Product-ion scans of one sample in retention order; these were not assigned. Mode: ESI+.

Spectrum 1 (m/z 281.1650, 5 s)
121.0312 <4>
149.0230 <55>
150.0262 <90>
151.0286 <100>
205.0819 <3>
206.0897 <13>
207.0927 <25>
281.1644 <33>

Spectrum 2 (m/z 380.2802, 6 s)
102.1277 <100>
149.0208 <4>
195.1223 <10>
205.0841 <3>
251.0447 <14>
338.9881 <4>
363.1980 <3>
363.3136 <12>
380.2829 <22>

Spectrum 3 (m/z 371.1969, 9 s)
59.0619 <89>
111.0435 <5>
129.0535 <6>
166.9522 <4>
268.9760 <10>
354.2549 <4>
354.3798 <7>
371.1968 <100>

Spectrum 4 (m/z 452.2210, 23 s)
89.0590 <7>
120.0791 <76>
133.0846 <12>
173.0760 <15>
239.1445 <50>
279.1656 <100>
286.9672 <9>
287.9700 <15>
302.1420 <10>
321.1227 <43>
332.1284 <18>
370.0620 <15>
370.1739 <9>
378.0894 <10>
395.0958 <9>
396.0994 <25>
417.3267 <15>
434.1517 <12>
434.1964 <21>
435.1746 <8>
435.2440 <12>
435.3599 <39>

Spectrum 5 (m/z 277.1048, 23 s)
93.0713 <1>
98.9765 <1>
104.9906 <1>
112.8951 <11>
135.0073 <1>
136.9391 <1>
157.0181 <1>
158.9973 <1>
194.9466 <1>
194.9934 <1>
195.0388 <17>
195.0969 <1>
216.9955 <1>
217.0809 <3>
219.1043 <1>
235.0303 <1>
235.1749 <2>
242.1425 <1>
259.1960 <1>
277.1046 <100>

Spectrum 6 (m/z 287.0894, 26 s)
59.0620 <100>
78.9544 <32>
122.9638 <27>
144.9308 <28>
153.0817 <30>
203.1423 <34>
204.9681 <68>
206.1602 <30>
227.0253 <34>
227.1304 <49>
242.9604 <81>
245.1460 <31>
251.1991 <35>
252.1377 <40>
252.1664 <31>
252.2002 <28>
255.1178 <30>
269.1511 <25>
269.1772 <39>
270.1385 <26>
270.1728 <38>
270.2175 <52>

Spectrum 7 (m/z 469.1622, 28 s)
59.0611 <1>
83.0620 <2>
261.1035 <2>
283.1775 <2>
284.1763 <2>
331.1280 <3>
332.1399 <4>
378.0897 <1>
388.1935 <2>
395.0895 <2>
396.1132 <5>
409.1651 <13>
434.1580 <5>
451.1567 <2>
452.1684 <37>
452.2325 <3>
452.3498 <2>
452.3792 <3>
469.1626 <100>

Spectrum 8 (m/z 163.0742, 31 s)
51.0253 <5>
77.0397 <46>
102.9673 <5>
105.0332 <100>
115.0595 <4>
121.0652 <5>
163.0750 <73>

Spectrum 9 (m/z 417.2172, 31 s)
91.0551 <1>
119.0856 <44>
120.0886 <28>
121.0927 <9>
135.0782 <4>
136.0847 <2>
282.1416 <2>
283.1424 <2>
297.1301 <1>
335.1380 <1>
340.2284 <1>
417.2173 <100>

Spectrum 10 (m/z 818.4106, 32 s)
119.0855 <10>
135.0804 <3>
281.1383 <6>
387.1810 <31>
404.2076 <19>
415.2125 <100>
432.2392 <50>
818.4125 <29>

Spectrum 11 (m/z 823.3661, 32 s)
409.1621 <31>
437.1936 <100>
823.3661 <30>

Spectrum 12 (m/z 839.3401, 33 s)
425.1364 <31>
453.1680 <100>
839.3436 <21>

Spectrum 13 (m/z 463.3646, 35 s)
88.1130 <17>
120.0895 <1>
376.2447 <2>
418.2054 <1>
418.2328 <1>
446.1966 <1>
463.3629 <100>

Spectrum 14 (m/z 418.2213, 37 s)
88.1116 <1>
107.0860 <1>
119.0852 <39>
120.0887 <35>
121.0918 <11>
122.0960 <2>
133.0660 <1>
135.0800 <4>
136.0832 <3>
137.0883 <2>
283.1443 <1>
298.1328 <1>
383.2400 <1>
383.2807 <1>
383.3020 <2>
401.2055 <5>
401.2576 <2>
418.2205 <100>

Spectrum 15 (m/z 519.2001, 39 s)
437.1931 <100>
459.1702 <4>
478.1339 <4>
519.1965 <20>

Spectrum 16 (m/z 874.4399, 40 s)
119.0863 <9>
281.1357 <4>
415.2113 <56>
432.2373 <20>
443.2080 <48>
459.1712 <9>
459.2466 <8>
460.1816 <7>
460.2650 <100>
874.4413 <21>

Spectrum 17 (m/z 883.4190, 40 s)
437.1927 <88>
453.1637 <5>
469.2173 <100>
883.4190 <73>

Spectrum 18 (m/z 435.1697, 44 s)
119.0851 <21>
120.0884 <22>
121.0919 <6>
135.0803 <8>
136.0835 <7>
137.0862 <4>
165.0299 <5>
183.0412 <9>
229.0021 <19>
283.1437 <4>
284.1462 <4>
379.1057 <4>
417.2155 <5>
418.2209 <100>
435.1683 <49>

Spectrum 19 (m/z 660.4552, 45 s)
119.0857 <4>
212.2399 <4>
230.2457 <27>
231.2504 <12>
246.2420 <63>
274.2737 <100>
415.2140 <13>
432.2243 <3>
437.1949 <5>
438.2088 <3>
453.1624 <5>
459.2704 <4>
643.4384 <3>

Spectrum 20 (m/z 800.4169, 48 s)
119.0860 <10>
281.1347 <5>
313.1198 <14>
369.1816 <62>
386.2095 <31>
415.2111 <100>
432.2396 <26>
800.4152 <43>

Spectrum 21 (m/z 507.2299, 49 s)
111.0899 <4>
175.0140 <3>
331.1312 <11>
377.0999 <4>
387.1895 <8>
395.1023 <24>
433.1541 <10>
451.1635 <100>
507.2296 <10>

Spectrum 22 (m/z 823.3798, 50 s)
407.1828 <3>
408.1838 <4>
409.1717 <27>
437.1929 <100>
438.1990 <6>
439.1945 <5>
823.3801 <55>

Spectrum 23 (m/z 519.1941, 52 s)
119.0846 <4>
415.2205 <4>
416.2149 <18>
437.1934 <100>
459.1769 <23>
502.2903 <12>
519.1991 <23>

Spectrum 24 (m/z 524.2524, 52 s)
331.1310 <11>
377.0908 <5>
387.1922 <9>
395.1028 <16>
433.1537 <8>
451.1650 <100>
507.2258 <9>
524.2564 <17>

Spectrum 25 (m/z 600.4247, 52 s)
89.0591 <4>
119.0846 <28>
133.0872 <7>
135.0798 <8>
177.1092 <7>
186.2212 <100>
221.1375 <4>
230.2454 <45>
231.2478 <7>
232.2576 <7>
281.1354 <6>
283.1698 <7>
327.2012 <11>
371.2262 <12>
397.1863 <7>
415.2134 <68>
415.2649 <7>
438.1975 <6>
494.1514 <8>
538.1351 <3>
565.4261 <4>
583.4315 <6>

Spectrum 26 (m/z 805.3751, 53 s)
391.1630 <6>
391.1919 <15>
421.2295 <3>
437.1948 <100>
805.3735 <40>

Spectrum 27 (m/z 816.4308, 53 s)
119.0855 <9>
133.0639 <16>
251.1282 <57>
281.1436 <7>
367.1942 <3>
385.2041 <47>
402.2286 <35>
415.2118 <100>
432.2362 <24>
432.2582 <6>
439.2466 <4>
457.2728 <4>
474.2817 <7>
631.5635 <6>
816.4362 <50>

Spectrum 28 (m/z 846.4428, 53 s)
119.0849 <8>
281.1360 <7>
415.2116 <100>
432.2399 <27>
846.4399 <22>

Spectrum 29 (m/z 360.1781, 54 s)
105.0339 <19>
163.0753 <100>
343.1550 <23>
360.1816 <8>

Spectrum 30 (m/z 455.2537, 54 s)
59.0628 <23>
455.2550 <100>

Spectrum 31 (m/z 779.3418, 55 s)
365.1358 <77>
365.2100 <5>
437.1928 <100>
779.3402 <37>

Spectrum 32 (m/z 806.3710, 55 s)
349.1039 <3>
391.1450 <5>
391.1678 <4>
391.1944 <28>
392.1885 <23>
392.2186 <4>
392.2312 <5>
392.3031 <6>
405.1617 <4>
407.1799 <6>
408.1766 <9>
421.2020 <17>
421.2293 <4>
422.1962 <5>
422.2335 <7>
437.1955 <88>
438.2008 <100>
607.5705 <3>

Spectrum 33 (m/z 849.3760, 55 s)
343.2492 <6>
407.1898 <5>
415.2055 <4>
416.2166 <10>
417.2179 <7>
421.2049 <11>
434.2638 <4>
435.1824 <100>
435.2328 <9>
435.2837 <6>
437.1938 <99>
465.2210 <9>
479.2534 <4>
849.3884 <87>

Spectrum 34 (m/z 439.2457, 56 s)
119.0847 <100>
133.0645 <10>
261.1133 <41>
263.1303 <6>
305.1709 <5>
319.1465 <3>

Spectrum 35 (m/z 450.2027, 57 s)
119.0856 <35>
135.0785 <4>
377.0895 <4>
394.0852 <11>
433.1791 <100>
450.2070 <21>

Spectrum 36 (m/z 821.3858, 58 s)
274.2706 <23>
275.2794 <5>
296.2492 <4>
318.3006 <9>
319.2970 <13>
363.3186 <3>
407.1817 <100>
435.7989 <3>
437.1943 <92>
479.2464 <30>
761.4004 <7>
821.3877 <87>

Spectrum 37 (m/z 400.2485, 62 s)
88.1124 <100>
119.0843 <3>
133.0645 <19>
159.1177 <4>
169.0964 <3>
187.1106 <11>
233.1171 <25>
337.1852 <10>
347.2937 <4>
351.2476 <4>
383.1863 <6>
383.2780 <3>
400.2493 <58>

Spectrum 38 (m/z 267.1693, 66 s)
80.9736 <5>
98.9839 <100>
155.0455 <25>
211.1090 <26>
267.1723 <66>

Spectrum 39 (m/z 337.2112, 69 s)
59.0623 <100>
119.0865 <3>
133.0631 <13>
159.1143 <7>
187.1122 <10>
216.9479 <4>
279.0977 <6>
337.2100 <82>

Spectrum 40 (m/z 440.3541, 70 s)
71.0880 <3>
89.0625 <6>
119.0850 <2>
133.0684 <2>
133.0854 <7>
155.0721 <2>
177.1113 <3>
180.9814 <5>
198.9920 <5>
229.2104 <4>
265.1658 <2>
273.2380 <2>
283.1804 <23>
335.2748 <4>
339.2205 <3>
405.2561 <3>
422.3542 <5>
423.2155 <9>
423.2451 <3>
423.3318 <57>
440.3570 <100>

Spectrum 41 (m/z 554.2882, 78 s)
354.2817 <5>
371.2232 <4>
413.2693 <92>
537.4058 <11>
554.2863 <100>

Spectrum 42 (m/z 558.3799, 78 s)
59.0628 <3>
88.1133 <15>
144.1163 <4>
299.1542 <3>
301.1415 <19>
327.2033 <2>
397.2987 <4>
411.2830 <7>
411.3165 <7>
415.1905 <4>
415.2172 <4>
499.2309 <2>
509.3479 <2>
558.3774 <100>

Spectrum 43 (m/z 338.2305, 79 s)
59.0622 <100>
60.0658 <12>
60.0819 <18>
84.0814 <6>
127.0862 <6>
149.0222 <7>
158.0138 <3>
188.1132 <3>
195.0771 <3>
255.1381 <5>
255.1809 <4>
256.1627 <4>
279.0859 <3>
279.1510 <5>
279.1727 <4>
289.1616 <3>
296.1370 <6>
303.2398 <11>
321.1866 <10>
321.2138 <4>
321.2725 <9>

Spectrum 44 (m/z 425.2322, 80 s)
59.0623 <12>
79.0566 <3>
123.0430 <4>
133.0637 <91>
133.0912 <5>
135.0830 <12>
135.1199 <5>
141.0953 <17>
177.1229 <19>
233.1168 <16>
235.0609 <3>
257.1915 <4>
291.1595 <54>
407.2058 <9>
407.3397 <5>
408.3439 <3>
425.2286 <100>

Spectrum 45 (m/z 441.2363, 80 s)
59.0627 <100>
88.1141 <15>
89.0618 <13>
119.0870 <22>
133.0848 <24>
177.1074 <10>
177.1243 <12>
221.1344 <19>
265.0323 <12>
340.2155 <38>
348.7256 <79>
381.1996 <21>
381.2246 <11>
381.2469 <21>
381.2907 <11>
388.3371 <11>
405.3481 <27>
406.3305 <11>
423.3522 <15>
423.3740 <11>
432.8058 <16>
432.8246 <15>

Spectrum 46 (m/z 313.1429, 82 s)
91.0550 <75>
149.0226 <100>
205.0836 <29>
239.0720 <7>
281.2150 <6>
295.2561 <4>
313.1430 <40>

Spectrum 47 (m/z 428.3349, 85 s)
88.1138 <6>
267.1604 <100>
308.1890 <9>
313.2767 <5>
327.1845 <17>
327.2220 <5>
368.2126 <4>
368.2469 <5>
379.2924 <5>
387.2400 <4>
393.2442 <4>
411.2187 <4>
411.3243 <4>

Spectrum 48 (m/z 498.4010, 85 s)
88.1125 <3>
89.0594 <4>
124.9995 <2>
133.0855 <8>
184.0744 <69>
185.0758 <30>
186.0751 <19>
221.1386 <3>
313.2752 <7>
327.2014 <13>
331.2663 <3>
372.9636 <4>
438.1941 <3>
457.3237 <4>
480.3264 <3>
480.3495 <9>
481.2409 <3>
481.2649 <3>
481.2953 <3>
481.3769 <38>
481.4093 <2>
498.3990 <100>

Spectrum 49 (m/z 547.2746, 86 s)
59.0619 <6>
119.0849 <12>
121.0623 <4>
133.0647 <2>
184.0702 <30>
185.0741 <5>
248.2115 <3>
279.1162 <2>
291.2288 <2>
292.2360 <4>
336.2674 <3>
383.1385 <14>
383.1689 <4>
403.2388 <3>
404.2226 <3>
427.1277 <5>
427.1515 <4>
485.1190 <3>
529.3767 <5>
530.2538 <3>
530.3677 <35>
547.2770 <100>

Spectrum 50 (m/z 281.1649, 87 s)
121.0282 <4>
122.0313 <3>
123.0337 <5>
149.0225 <58>
150.0257 <81>
151.0287 <100>
205.0878 <4>
206.0896 <9>
207.0909 <20>
239.1497 <4>
281.1667 <26>

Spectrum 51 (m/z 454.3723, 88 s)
133.0863 <3>
177.1099 <5>
239.2377 <3>
243.2325 <4>
283.1756 <8>
313.2755 <100>
350.2122 <5>
413.2611 <7>
436.2856 <5>
437.3429 <34>
454.3759 <42>

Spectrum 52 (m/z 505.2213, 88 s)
59.0634 <25>
296.2475 <2>
301.1469 <3>
363.2696 <2>
364.2957 <26>
391.3371 <5>
408.3602 <5>
447.1781 <3>
449.2479 <3>
456.3412 <2>
470.3503 <1>
470.3742 <2>
487.3157 <3>
488.3226 <3>
505.2230 <100>

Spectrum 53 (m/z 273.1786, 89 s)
59.0609 <1>
88.0360 <2>
133.0999 <1>
255.2070 <2>
256.1581 <2>
256.2281 <39>
256.2623 <7>
273.1788 <100>

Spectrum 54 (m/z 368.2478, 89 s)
88.1133 <10>
201.1252 <17>
267.1631 <100>
285.1732 <4>
308.1768 <6>
308.1980 <7>
327.1830 <22>
327.2093 <6>
333.2773 <5>
336.2637 <3>
351.1935 <4>
351.2416 <3>
351.2932 <5>

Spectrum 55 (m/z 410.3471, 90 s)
59.0640 <7>
71.0881 <4>
89.0599 <7>
133.0847 <9>
155.0121 <4>
197.1534 <5>
239.1474 <21>
239.2384 <4>
243.2295 <4>
267.1645 <19>
268.1679 <23>
349.1703 <6>
350.1669 <22>
350.2062 <5>
368.1414 <3>
375.2461 <3>
375.3049 <4>
392.2687 <3>
393.1833 <3>
393.2219 <5>
393.3244 <100>
410.3463 <99>

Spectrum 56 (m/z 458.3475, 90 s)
89.0596 <3>
119.0873 <3>
121.0656 <6>
133.0857 <5>
147.0862 <2>
165.0898 <6>
209.1169 <5>
227.1234 <3>
247.2053 <4>
291.2299 <8>
315.1786 <41>
335.2580 <3>
400.3523 <3>
409.2933 <3>
423.3322 <4>
441.2211 <3>
441.3235 <78>
458.3477 <100>

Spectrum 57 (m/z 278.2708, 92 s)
98.9742 <5>
121.0290 <4>
149.0226 <100>
158.0127 <6>
205.0840 <13>
261.2434 <11>

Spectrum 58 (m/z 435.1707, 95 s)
117.0109 <3>
119.0835 <2>
135.0173 <2>
147.0211 <6>
159.0204 <2>
165.0299 <13>
183.0406 <24>
229.0017 <39>
301.1501 <2>
352.2294 <4>
361.0814 <2>
375.1842 <47>
375.2159 <3>
376.1746 <3>
376.2020 <2>
379.1023 <11>
382.3094 <2>
391.1929 <2>
417.3426 <4>
418.1744 <2>
418.2254 <6>
435.1726 <100>

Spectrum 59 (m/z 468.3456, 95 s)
89.0606 <11>
133.0854 <20>
177.1115 <10>
195.1211 <3>
239.1499 <4>
283.1751 <100>
451.3627 <34>

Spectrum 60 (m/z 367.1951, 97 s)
59.0626 <1>
88.1132 <22>
89.1156 <8>
127.0891 <1>
179.0352 <1>
191.0370 <2>
205.0730 <1>
231.0665 <1>
239.1224 <1>
279.1548 <1>
301.1368 <1>
308.1391 <1>
308.1642 <1>
322.3037 <1>
349.2714 <1>
349.2980 <1>
350.2914 <1>
367.1939 <100>

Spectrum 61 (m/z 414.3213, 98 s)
88.1133 <5>
89.0614 <4>
102.1287 <3>
119.0835 <4>
121.0658 <11>
161.1352 <4>
165.0900 <6>
171.1142 <4>
209.1140 <5>
247.2030 <4>
253.1902 <3>
271.1533 <51>
283.2414 <5>
291.2332 <3>
293.1828 <14>
294.1821 <43>
354.2085 <12>
361.3099 <10>
379.3057 <17>
397.2025 <5>
397.2993 <88>
414.3258 <100>

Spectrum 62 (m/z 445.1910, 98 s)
59.0618 <3>
135.1144 <2>
145.0674 <2>
147.1124 <3>
149.1328 <5>
191.1146 <2>
205.1910 <3>
215.1391 <3>
217.1226 <4>
223.0488 <10>
241.0592 <2>
257.0342 <3>
271.2039 <6>
279.1146 <5>
301.2162 <64>
319.2285 <10>
333.0653 <8>
335.1809 <5>
389.1298 <25>
445.1908 <100>

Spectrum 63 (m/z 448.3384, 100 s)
89.0583 <4>
133.0871 <6>
149.0289 <6>
177.1135 <6>
179.1022 <3>
209.1295 <4>
225.0364 <3>
259.1600 <3>
269.1544 <3>
340.2051 <20>
348.7274 <18>
367.3079 <8>
369.2974 <7>
377.2907 <20>
395.2969 <18>
413.2784 <7>
413.2947 <18>
413.3127 <6>
431.2082 <58>
431.3418 <8>
439.8302 <6>
448.3347 <100>

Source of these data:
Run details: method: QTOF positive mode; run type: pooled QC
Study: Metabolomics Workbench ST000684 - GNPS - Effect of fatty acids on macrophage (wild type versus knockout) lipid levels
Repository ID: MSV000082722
